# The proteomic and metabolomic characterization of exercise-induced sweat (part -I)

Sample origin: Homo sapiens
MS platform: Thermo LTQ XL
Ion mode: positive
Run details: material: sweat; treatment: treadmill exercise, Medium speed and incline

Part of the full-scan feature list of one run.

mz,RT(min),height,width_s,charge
186.877,0.03,1.4e5,2,-
217.104,0.20,1.5e5,3,-
217.104,0.28,2.0e5,3,-
87.091,0.28,1.5e5,7,-
124.086,0.33,1.6e5,15,-
90.055,0.33,1.6e5,3,-
195.123,0.38,1.7e5,14,-
409.154,0.41,1.4e5,1,-
217.104,0.42,2.1e5,4,-
87.091,0.44,1.6e5,10,-
186.872,0.47,1.6e5,4,-
350.325,0.56,2.8e5,1,-
322.295,0.56,4.0e5,1,-
482.367,0.56,2.8e5,1,-
424.329,0.56,2.3e5,1,-
349.294,0.56,1.5e5,1,-
366.320,0.57,5.3e5,2,-
338.253,0.57,8.1e5,1,-
382.279,0.57,6.2e5,1,-
426.305,0.57,4.8e5,2,-
500.377,0.57,3.5e5,2,-
163.132,0.57,3.1e5,2,-
343.209,0.58,3.3e5,1,-
442.335,0.58,2.9e5,1,-
321.225,0.58,2.9e5,2,-
470.330,0.58,6.0e5,1,-
514.357,0.59,7.2e5,1,-
224.186,0.59,5.6e5,2,-
229.141,0.59,2.6e5,1,-
207.159,0.59,1.2e6,2,-
384.295,0.59,2.4e5,2,-
277.105,0.60,2.2e5,1,-
309.226,0.60,1.7e5,2,-
238.120,0.60,1.5e6,2,-
251.185,0.60,4.0e5,1,-
524.359,0.60,1.6e5,1,-
326.255,0.60,1.5e5,1,-
240.144,0.61,3.3e5,1,-
186.866,0.61,1.5e5,1,-
412.252,0.61,2.6e5,1,-
